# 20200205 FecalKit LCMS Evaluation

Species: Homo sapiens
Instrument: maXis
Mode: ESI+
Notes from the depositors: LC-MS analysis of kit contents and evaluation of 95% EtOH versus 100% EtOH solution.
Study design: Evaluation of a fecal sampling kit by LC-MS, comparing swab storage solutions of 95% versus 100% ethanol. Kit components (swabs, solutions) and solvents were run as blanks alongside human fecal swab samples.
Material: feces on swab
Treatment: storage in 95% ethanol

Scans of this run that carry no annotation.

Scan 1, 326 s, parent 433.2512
107.0570 66, 109.0766 75, 154.9194 90, 187.1313 67, 192.9386 55, 215.1621 75, 217.1816 49, 272.1697 63, 293.1731 51, 373.2267 54, 381.3141 61, 413.2884 59, 415.2203 84, 416.3155 100, 417.2878 66, 417.3153 50, 431.2363 657, 433.2515 999

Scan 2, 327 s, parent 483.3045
81.0400 75, 122.0732 101, 149.0719 168, 153.1090 69, 154.9857 73, 161.1131 81, 197.0052 90, 198.0840 70, 199.1167 66, 216.9714 75, 344.1880 79, 433.2217 74, 437.2136 69, 445.3347 70, 447.3389 134, 481.2468 136, 481.3080 185, 483.3062 999

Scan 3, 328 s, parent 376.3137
95.0547 90, 109.0771 62, 130.0361 63, 147.0931 77, 149.1105 106, 161.1140 70, 163.1271 70, 173.1148 69, 179.1604 57, 191.1230 67, 215.1656 67, 236.1195 63, 251.1390 215, 357.2728 167, 359.2980 70, 374.1359 84, 374.2291 96, 376.3120 999

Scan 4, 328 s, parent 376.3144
81.0383 68, 135.0916 50, 139.1134 35, 147.0928 39, 161.1122 56, 189.1421 67, 231.1624 37, 245.0461 35, 251.1403 148, 259.1633 34, 259.1857 53, 313.2775 44, 341.2791 36, 357.2686 162, 358.2705 102, 374.1373 34, 374.2403 36, 376.3130 999

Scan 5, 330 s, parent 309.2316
79.0227 342, 81.0389 999, 82.0439 69, 83.0550 175, 91.0254 119, 93.0408 365, 94.0450 113, 95.0567 834, 97.0723 93, 107.0584 381, 109.0751 367, 121.0748 459, 123.0924 66, 133.0771 154, 135.0941 331, 149.1087 102, 175.1298 79, 249.2030 117

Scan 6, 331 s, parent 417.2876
81.0374 162, 99.0529 188, 106.0213 253, 135.0934 204, 145.0347 214, 147.0940 116, 163.0528 112, 187.0530 104, 237.2078 153, 266.2318 114, 294.2303 104, 312.2433 999, 313.2435 270, 399.2797 841, 400.2855 194, 415.2751 201, 415.3059 192, 417.2837 95

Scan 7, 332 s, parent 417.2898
100.0094 46, 106.0233 254, 116.0072 62, 123.0904 39, 135.0914 44, 145.0375 420, 163.0526 198, 219.1938 49, 237.2059 206, 266.2319 96, 284.2474 67, 294.2299 87, 312.2429 999, 313.2455 106, 381.2672 138, 399.2828 435, 400.2830 103, 415.3214 82

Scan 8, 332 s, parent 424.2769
119.0595 54, 127.0722 47, 134.0768 50, 149.0730 48, 154.9887 90, 175.1265 68, 252.2552 727, 253.2567 137, 270.2618 64, 359.2496 53, 365.1810 55, 383.0015 55, 383.1434 65, 406.2625 99, 406.6893 52, 408.7909 49, 422.2838 56, 424.2749 999

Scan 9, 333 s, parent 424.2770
98.9551 64, 125.0359 68, 129.0409 49, 129.0817 48, 161.0812 71, 162.0914 57, 252.2547 613, 252.3071 55, 253.2565 154, 270.2659 108, 293.2324 45, 295.1960 50, 320.1818 42, 364.1309 47, 365.0620 56, 406.2782 60, 407.2702 91, 424.2754 999

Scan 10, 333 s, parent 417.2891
106.0224 245, 116.0077 48, 131.0613 50, 145.0375 232, 147.0934 67, 163.0520 123, 237.2056 75, 266.2325 107, 283.2289 48, 284.2449 92, 312.2426 999, 313.2481 186, 358.3048 107, 376.3149 49, 381.2690 68, 399.2781 568, 400.2791 122, 415.3078 55

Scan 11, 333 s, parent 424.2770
93.0400 36, 97.0733 36, 101.0274 38, 148.0350 48, 150.0146 38, 154.9868 70, 161.1151 62, 252.2543 504, 253.2556 151, 263.2269 42, 270.2648 64, 271.2638 83, 389.7918 37, 397.1350 37, 406.2661 136, 407.2925 58, 422.2914 91, 424.2780 999

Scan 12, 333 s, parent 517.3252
121.0139 57, 131.0640 33, 136.0384 25, 139.0258 251, 161.9368 33, 184.0537 319, 257.1617 27, 357.2178 25, 444.8509 27, 465.3033 29, 476.3377 26, 499.3053 27, 501.2866 31, 514.3517 46, 515.2969 65, 515.3204 57, 515.3632 104, 517.3229 999

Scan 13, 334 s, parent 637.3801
84.9977 244, 103.0114 200, 127.0125 234, 145.0266 197, 145.0768 118, 159.0471 102, 163.0409 121, 183.0452 274, 257.2335 97, 270.0736 135, 285.1237 121, 313.2623 999, 314.2634 306, 355.2820 128, 457.3140 107, 458.3135 100, 475.3277 240, 637.3743 823

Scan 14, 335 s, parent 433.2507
98.9488 17, 128.0452 16, 250.0813 22, 264.2607 20, 301.2574 20, 319.1711 24, 331.2205 22, 345.2084 18, 373.2314 30, 376.3205 17, 402.7212 22, 405.2390 18, 407.1857 17, 413.2511 28, 413.3066 30, 418.2598 18, 431.3195 29, 433.2512 999

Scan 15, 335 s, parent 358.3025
95.0568 225, 107.0584 176, 119.0591 181, 121.0756 260, 135.0937 187, 147.0883 263, 149.1084 282, 150.1105 225, 189.1448 333, 193.0994 165, 213.1451 152, 221.1391 160, 237.1047 149, 323.2675 181, 332.6836 219, 339.2743 146, 341.2815 152, 358.2982 999

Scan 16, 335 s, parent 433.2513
84.0508 47, 110.0483 28, 161.1136 26, 180.0808 24, 195.0984 26, 317.1704 31, 355.2102 28, 373.2216 48, 382.1173 32, 386.3363 28, 396.2869 34, 397.2990 25, 398.3031 26, 413.3717 27, 415.3079 37, 431.2722 38, 431.3144 70, 433.2546 999

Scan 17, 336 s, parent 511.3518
108.0528 54, 113.0329 45, 142.0036 999, 168.0819 309, 203.1243 63, 219.1576 366, 220.1626 104, 275.1664 86, 293.1739 546, 294.1794 91, 304.2857 61, 350.2957 545, 351.3087 72, 473.3600 44, 508.3724 49, 509.3136 40, 509.3445 91, 511.3506 244

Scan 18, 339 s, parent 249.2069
79.0231 41, 81.0394 99, 85.0337 47, 93.0393 48, 95.0558 329, 105.0415 45, 109.0749 218, 111.0510 35, 121.0745 102, 123.0908 67, 135.0896 89, 140.9996 27, 165.0900 30, 192.0891 29, 205.1781 41, 231.1926 30, 232.2002 31, 249.2068 999

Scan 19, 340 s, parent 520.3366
86.0650 42, 104.0790 332, 105.0814 21, 124.9737 135, 141.0407 52, 166.0415 22, 184.0537 759, 185.0573 47, 204.0675 23, 258.0992 24, 502.3296 72, 503.3255 16, 518.3320 19, 520.3373 999

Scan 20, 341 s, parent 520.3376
104.0797 260, 105.0816 37, 124.9737 70, 141.0443 42, 166.0421 44, 184.0540 799, 185.0572 56, 337.2719 24, 502.3261 75, 503.3310 35, 504.3288 16, 517.3203 31, 517.3583 21, 518.3509 26, 518.3920 27, 520.3378 999

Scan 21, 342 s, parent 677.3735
200.9894 6, 266.1284 8, 343.2151 86, 344.2237 24, 345.2238 7, 349.2355 6, 357.1875 6, 357.2628 6, 368.1184 6, 387.2261 6, 515.3151 127, 516.3199 39, 517.3277 17, 593.8432 7, 674.3655 21, 674.8654 26, 675.3658 16, 677.3724 999

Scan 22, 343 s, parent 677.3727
130.9766 6, 295.1791 9, 331.2713 8, 343.2183 32, 344.2203 15, 515.3179 122, 516.3231 26, 517.3234 9, 593.3351 11, 674.3715 27, 674.8668 23, 675.3661 18, 675.8595 9, 677.3737 999

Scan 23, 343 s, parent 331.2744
81.0398 200, 83.0551 139, 85.0711 280, 86.0729 74, 95.0569 387, 99.0862 62, 109.0743 192, 123.0909 62, 137.1138 94, 149.1061 62, 239.2221 724, 240.2279 108, 241.2568 62, 257.2319 230, 258.2407 63, 299.1692 69, 313.2637 999, 314.2671 141

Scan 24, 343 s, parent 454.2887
98.9569 32, 137.1119 25, 154.9888 200, 162.0950 22, 173.0005 31, 216.0488 40, 229.0331 78, 241.1803 22, 282.2662 90, 313.2629 999, 314.2661 172, 315.2729 26, 393.2349 73, 415.3017 37, 436.2765 178, 437.2829 38, 452.2957 26, 454.2895 376

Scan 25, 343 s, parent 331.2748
81.0389 143, 83.0556 250, 85.0718 157, 95.0561 293, 97.0738 176, 135.0199 345, 137.1117 149, 163.1020 99, 189.0085 107, 195.0819 115, 219.1905 139, 221.2117 214, 239.2213 999, 240.2262 240, 257.2333 125, 311.2607 111, 313.2654 735, 315.2164 117

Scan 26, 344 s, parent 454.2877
154.9878 94, 216.0499 35, 229.0317 53, 282.2655 81, 313.2632 999, 314.2677 226, 315.2711 30, 393.2309 85, 394.2391 22, 436.2755 194, 437.2779 50, 454.2878 468

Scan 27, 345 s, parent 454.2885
154.9886 100, 198.0329 22, 216.0466 63, 229.0302 38, 282.2682 73, 283.2677 28, 313.2639 999, 314.2669 179, 393.2337 103, 436.2785 218, 437.2835 53, 454.2888 384

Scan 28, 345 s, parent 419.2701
85.0390 24, 95.0561 36, 105.0422 19, 163.1219 21, 217.1792 20, 221.1338 33, 259.3032 19, 312.2426 20, 317.1679 25, 317.2320 18, 318.2327 19, 343.0610 18, 385.2659 28, 399.3122 21, 400.2869 19, 400.3264 23, 417.2526 298, 419.2713 999

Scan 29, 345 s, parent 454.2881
154.9892 105, 172.9996 29, 198.0323 23, 216.0474 38, 229.0332 48, 282.2666 105, 313.2629 999, 314.2674 201, 315.2678 28, 393.2336 125, 436.2769 254, 437.2798 67, 454.2883 512

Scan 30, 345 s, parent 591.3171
180.0821 429, 181.0849 65, 212.1151 67, 239.1051 36, 240.1142 31, 271.1327 127, 272.1350 38, 273.1138 30, 283.0969 30, 284.1091 29, 299.1279 999, 300.1307 235, 305.1719 145, 345.1685 48, 470.2614 42, 588.3539 35, 589.3666 29, 591.3155 69

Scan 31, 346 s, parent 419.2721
86.0714 24, 122.0682 23, 138.0382 33, 179.0239 20, 180.0800 26, 181.0307 21, 312.2487 27, 317.2349 26, 357.2228 21, 359.2525 23, 360.2502 27, 368.2041 23, 397.2106 25, 399.3213 52, 403.2724 24, 417.2553 514, 417.3265 50, 419.2699 999

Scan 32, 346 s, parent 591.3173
177.0353 31, 180.0826 245, 181.0836 72, 212.1089 50, 257.1133 35, 271.1311 37, 277.2051 31, 284.1059 27, 299.1283 999, 300.1301 187, 305.1786 162, 306.1727 36, 345.1704 40, 533.3591 50, 565.3340 44, 573.3600 29, 588.8328 40, 589.3654 50

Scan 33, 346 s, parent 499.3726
124.0888 23, 154.9852 22, 184.0543 226, 185.0552 25, 205.1431 29, 224.0773 33, 233.1357 26, 277.2075 26, 325.2588 53, 355.2231 27, 395.0140 26, 415.3107 48, 416.3183 27, 438.4465 23, 469.3625 33, 496.3443 81, 497.3282 249, 499.3734 999

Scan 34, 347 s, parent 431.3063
106.0227 428, 116.0096 53, 145.0379 321, 163.0486 242, 251.2246 81, 280.2527 140, 298.2633 98, 299.2681 59, 308.2521 67, 326.2606 999, 327.2637 280, 328.2675 52, 395.2817 102, 397.2997 62, 413.2958 701, 414.3011 199, 429.3311 64, 431.3070 162

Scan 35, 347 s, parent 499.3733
86.0654 42, 93.0402 38, 109.0757 29, 121.0741 30, 135.0950 28, 154.9863 33, 184.0542 514, 185.0589 66, 224.0773 54, 241.1670 43, 325.2604 46, 415.3058 37, 469.3626 55, 479.3201 39, 483.4009 28, 496.3389 78, 497.3484 182, 499.3719 999

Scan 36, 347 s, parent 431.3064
106.0222 294, 117.0443 61, 145.0385 276, 163.0485 98, 187.0527 60, 191.0891 59, 233.2075 57, 251.2239 72, 280.2528 178, 298.2627 253, 326.2586 999, 327.2633 204, 395.2784 74, 413.2959 557, 414.3057 130, 429.2604 67, 429.3260 130, 431.3086 98

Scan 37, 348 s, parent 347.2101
81.0370 50, 97.0705 42, 109.0776 43, 129.0749 41, 141.0538 40, 143.0648 38, 149.1120 42, 193.9971 40, 194.0361 40, 207.1042 39, 210.1064 44, 250.0979 45, 273.2138 39, 303.2264 47, 313.2045 49, 326.1753 63, 345.2284 175, 347.2087 999

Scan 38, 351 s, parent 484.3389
81.0386 68, 109.0749 57, 110.0322 69, 147.0925 71, 161.1102 116, 163.0911 55, 197.1137 75, 211.1260 60, 213.1431 57, 313.2644 105, 321.2506 102, 339.2600 249, 340.2645 90, 448.3152 999, 449.3198 257, 466.3296 259, 467.3275 107, 484.3417 75

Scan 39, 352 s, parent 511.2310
142.0032 235, 352.3116 15, 377.1655 19, 378.1798 28, 379.1804 52, 380.1846 13, 392.1918 13, 393.2021 80, 394.2054 27, 407.2116 15, 437.1931 34, 438.1965 14, 439.1985 13, 451.2191 33, 452.2159 96, 453.2163 30, 509.3111 17, 511.2313 999

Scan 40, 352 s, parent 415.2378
133.0798 27, 137.0346 53, 151.0895 32, 163.0508 30, 171.0942 31, 187.0189 31, 199.1285 35, 203.1592 31, 216.0858 24, 301.2394 121, 302.2525 29, 313.1992 52, 355.2173 33, 399.3188 124, 400.3112 26, 413.2574 52, 413.3465 31, 415.2390 999

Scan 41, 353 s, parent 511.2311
142.0030 231, 364.1538 14, 377.1773 22, 378.1772 34, 379.1812 71, 380.1858 37, 391.1836 15, 392.1903 24, 393.2021 79, 394.2042 33, 407.2172 20, 408.2256 16, 437.1969 22, 438.1917 19, 451.2039 22, 452.2140 116, 453.2193 37, 511.2314 999

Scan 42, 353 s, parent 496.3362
86.0650 62, 104.0797 304, 124.9731 91, 165.0695 39, 175.0937 23, 184.0546 836, 223.1530 26, 242.1424 27, 251.1564 21, 266.2858 22, 313.2578 44, 419.2434 33, 469.3605 35, 477.2902 27, 478.3202 94, 479.3417 27, 493.3457 32, 496.3384 999

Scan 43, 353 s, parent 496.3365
86.0658 33, 104.0792 255, 124.9752 62, 154.9890 13, 165.0694 18, 166.0412 18, 184.0538 500, 185.0573 52, 229.0292 14, 258.0969 13, 313.2635 13, 325.2577 19, 336.1990 12, 431.2356 14, 478.3265 56, 479.3318 30, 494.3838 13, 496.3364 999

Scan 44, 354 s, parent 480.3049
81.0397 86, 133.0759 59, 154.9902 126, 165.0694 185, 203.0873 63, 265.2375 59, 308.2834 144, 313.2622 59, 339.1896 65, 339.2795 999, 340.2869 182, 425.3351 138, 426.3389 83, 462.2890 148, 463.2950 142, 463.3459 65, 478.2522 84, 480.3034 556

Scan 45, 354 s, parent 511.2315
142.0044 291, 217.1792 19, 341.2744 17, 352.3108 41, 362.1417 18, 378.1777 31, 379.1849 88, 380.1902 27, 393.2000 100, 394.2028 32, 407.2187 38, 437.1932 32, 438.1945 17, 451.2145 43, 452.2175 150, 490.3282 21, 509.3297 19, 511.2317 999

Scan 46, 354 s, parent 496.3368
86.0660 16, 104.0786 272, 105.0812 21, 124.9740 49, 154.9890 16, 184.0549 483, 185.0581 40, 313.2646 15, 325.2635 11, 478.3322 61, 479.3359 18, 496.3376 999

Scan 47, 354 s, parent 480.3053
97.0713 77, 165.0711 184, 217.1132 44, 308.2817 104, 339.2814 999, 340.2821 331, 341.2859 65, 369.2762 47, 419.2676 69, 425.3412 65, 426.3345 76, 443.3508 95, 462.2980 199, 463.2979 69, 477.2589 68, 478.2688 56, 478.3456 48, 480.3040 672

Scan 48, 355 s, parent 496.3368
86.0663 47, 104.0792 299, 105.0835 25, 124.9744 63, 154.9867 14, 172.9975 12, 184.0542 569, 185.0566 20, 258.0963 19, 313.2619 35, 478.3295 53, 479.3326 16, 494.2784 13, 496.3362 999

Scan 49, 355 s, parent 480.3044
109.0731 66, 165.0686 146, 177.1423 74, 211.0988 57, 240.1629 57, 241.1833 69, 265.2377 101, 308.2811 195, 339.2816 999, 340.2863 178, 425.3413 67, 462.3021 190, 463.2934 68, 477.2555 96, 477.3005 92, 478.2611 66, 478.3091 103, 480.3067 585

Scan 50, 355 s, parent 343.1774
97.0739 160, 111.0541 174, 121.0755 112, 123.0882 185, 125.0355 115, 133.0390 225, 152.9713 107, 195.0577 135, 209.0607 109, 223.1203 138, 229.1030 118, 240.2191 323, 263.2249 199, 284.0951 115, 301.2051 174, 341.1467 129, 341.2391 132, 343.1779 999

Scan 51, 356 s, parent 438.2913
81.0382 90, 112.0481 96, 119.0588 78, 154.9888 195, 158.0565 226, 160.0737 175, 175.1263 120, 266.2711 459, 267.2691 75, 277.1991 102, 278.2045 83, 284.2868 183, 348.1922 75, 349.1960 78, 420.2764 83, 435.3530 68, 436.2706 127, 438.2941 999

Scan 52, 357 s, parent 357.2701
81.0384 77, 95.0568 78, 119.0601 67, 135.0933 85, 147.0945 81, 149.1133 63, 159.0938 56, 161.1118 73, 163.1277 66, 187.1292 76, 189.1461 51, 195.1182 70, 215.1637 61, 247.1579 83, 275.1898 104, 321.2509 49, 339.2659 63, 357.2695 999

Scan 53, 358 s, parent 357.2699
133.0782 67, 135.0946 106, 145.0793 51, 147.0927 52, 149.1098 105, 153.0689 82, 161.1127 178, 163.1282 101, 175.1264 51, 195.1230 67, 196.1278 64, 215.1629 119, 221.1359 139, 229.1847 88, 249.1710 59, 257.2139 91, 339.2578 66, 357.2718 999

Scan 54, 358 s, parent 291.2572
81.0375 273, 91.0214 212, 109.0738 189, 122.0679 184, 141.1041 283, 147.0947 311, 149.1087 179, 163.0610 189, 163.1272 344, 165.1203 198, 172.9892 189, 179.1272 179, 180.0266 207, 189.1424 368, 207.0989 222, 250.1074 184, 273.2465 382, 291.2558 999

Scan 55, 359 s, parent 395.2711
81.0021 52, 81.0379 62, 93.0405 43, 95.0593 38, 99.0525 173, 118.0255 60, 121.0384 53, 121.0760 57, 123.0928 53, 127.0861 65, 133.0766 42, 135.0926 58, 149.1107 68, 317.2368 999, 318.2377 158, 353.1909 42, 393.2542 48, 395.2765 48

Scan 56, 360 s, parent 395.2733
81.0028 46, 81.0395 68, 93.0418 46, 95.0543 49, 99.0520 200, 109.0733 59, 118.0232 79, 124.9998 42, 135.0926 67, 147.0940 42, 149.1090 60, 153.1040 53, 163.1279 46, 203.1613 54, 317.2384 999, 318.2414 231, 393.2218 99, 393.3453 107

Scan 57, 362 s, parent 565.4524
121.0754 47, 135.0929 103, 149.1100 131, 151.0915 40, 163.1270 109, 175.1297 51, 191.1635 44, 195.1194 92, 205.1415 46, 217.1770 40, 245.2118 48, 263.1879 60, 323.2651 96, 324.2671 47, 341.2745 147, 342.2773 46, 359.2856 999, 360.2896 296

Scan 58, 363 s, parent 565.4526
81.0382 93, 135.0913 116, 149.1084 81, 159.0731 86, 163.1270 101, 188.0514 180, 205.0791 108, 209.1407 94, 245.2116 95, 263.1859 76, 323.2650 167, 341.2783 216, 342.2771 86, 359.2859 999, 360.2890 240, 545.3734 155, 546.3724 99, 563.3913 150

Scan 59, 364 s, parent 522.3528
86.0656 66, 104.0793 218, 124.9739 75, 173.1080 18, 184.0542 719, 185.0536 29, 339.2802 17, 504.3389 75, 519.3162 40, 520.3382 30, 522.3533 999

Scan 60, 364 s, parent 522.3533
86.0660 40, 104.0788 377, 105.0827 52, 124.9753 98, 166.0399 23, 184.0540 769, 185.0585 72, 186.0634 33, 239.1167 37, 257.1291 25, 258.0978 26, 339.2830 38, 402.2462 40, 439.3031 62, 504.3441 54, 519.3335 20, 520.3315 37, 522.3522 999

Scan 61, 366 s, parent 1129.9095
135.0926 35, 149.1098 47, 163.1270 45, 177.1442 40, 195.1196 57, 209.1360 40, 249.1705 53, 263.1872 44, 323.2631 75, 341.2749 135, 342.2780 37, 359.2862 999, 360.2898 269, 361.2918 33, 735.5967 61, 753.6061 254, 754.6094 139, 755.6121 37

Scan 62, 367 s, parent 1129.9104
149.1101 48, 163.1269 50, 177.1439 41, 195.1195 67, 209.1364 43, 249.1703 53, 263.1870 50, 323.2631 79, 341.2746 153, 342.2780 38, 359.2867 999, 360.2898 333, 361.2926 43, 735.5957 100, 736.5998 54, 753.6071 323, 754.6106 210, 755.6147 59

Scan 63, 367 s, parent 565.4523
109.0737 34, 121.0760 46, 135.0920 85, 149.1102 115, 163.1270 87, 177.1449 40, 181.1028 34, 195.1203 54, 209.1377 35, 223.1541 42, 245.2114 42, 249.1687 47, 263.1887 47, 323.2631 74, 341.2747 163, 359.2861 999, 360.2900 244, 361.2912 43

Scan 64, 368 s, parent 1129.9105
149.1097 50, 163.1270 46, 177.1440 42, 195.1197 66, 209.1362 41, 249.1704 51, 263.1870 47, 323.2628 79, 341.2747 154, 342.2780 38, 359.2866 999, 360.2896 339, 361.2929 41, 735.5959 107, 736.5996 56, 753.6071 328, 754.6105 210, 755.6144 63

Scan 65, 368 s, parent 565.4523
95.0574 31, 121.0758 42, 135.0931 54, 149.1116 73, 163.1280 51, 169.1028 34, 177.1457 45, 195.1196 51, 209.1371 37, 245.2136 30, 249.1704 46, 263.1862 37, 323.2623 72, 324.2691 46, 341.2755 117, 342.2784 43, 359.2863 999, 360.2900 263

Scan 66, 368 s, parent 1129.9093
135.0928 26, 149.1098 36, 163.1270 34, 195.1195 44, 209.1363 32, 249.1705 36, 263.1867 35, 323.2630 59, 341.2744 114, 342.2775 31, 359.2862 999, 360.2892 259, 361.2925 33, 735.5956 116, 736.5978 60, 753.6061 438, 754.6097 246, 755.6133 66

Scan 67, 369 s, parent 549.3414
180.0815 97, 199.1044 22, 229.1536 85, 257.1508 999, 258.1535 157, 259.1556 27, 305.1741 37, 549.3411 150

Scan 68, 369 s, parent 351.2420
79.0274 18, 81.0406 32, 93.0434 22, 94.0440 19, 95.0586 35, 110.9980 15, 165.0682 20, 183.0871 21, 213.1096 20, 217.1766 17, 225.1671 19, 249.1711 17, 331.9967 20, 334.2687 16, 343.2502 21, 345.7818 26, 349.2703 22, 351.2422 999

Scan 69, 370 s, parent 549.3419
180.0828 97, 229.1542 78, 257.1508 999, 258.1535 165, 305.1742 40, 549.3414 111

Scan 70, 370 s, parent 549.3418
180.0826 128, 199.1033 39, 229.1530 113, 230.1521 23, 257.1511 999, 258.1543 218, 305.1777 50, 549.3431 78

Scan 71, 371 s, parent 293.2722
81.0385 578, 83.0532 244, 95.0216 206, 95.0587 198, 97.0710 259, 109.0735 999, 111.0887 221, 113.0338 808, 125.1053 294, 129.0995 274, 143.1234 218, 149.1119 216, 151.1245 286, 152.1304 208, 163.1258 326, 165.1413 279, 219.1911 191, 293.2701 642

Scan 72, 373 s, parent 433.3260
85.0348 62, 95.0584 59, 147.0929 130, 159.0939 88, 161.1117 437, 162.1163 141, 223.0457 73, 255.1973 464, 256.2010 132, 273.2082 461, 289.2017 432, 290.2039 62, 415.3154 196, 416.3221 136, 431.2380 78, 431.3085 99, 431.3421 99, 433.3255 999

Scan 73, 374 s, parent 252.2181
79.0221 28, 93.0414 47, 95.0564 82, 100.0469 26, 112.0457 28, 124.0951 34, 127.0700 31, 133.0386 30, 137.1100 34, 145.0774 28, 151.9875 39, 154.1002 61, 179.1250 73, 191.0480 34, 196.1528 93, 205.0833 29, 225.1025 30, 252.2193 999

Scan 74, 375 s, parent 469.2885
80.9419 42, 83.0550 61, 98.9555 269, 125.1063 102, 154.9889 999, 173.0030 290, 190.0543 61, 190.0930 50, 217.0994 40, 221.2119 41, 229.0320 351, 297.2647 41, 298.2712 82, 395.2485 173, 396.2484 42, 467.2694 71, 467.3098 132, 469.2874 366
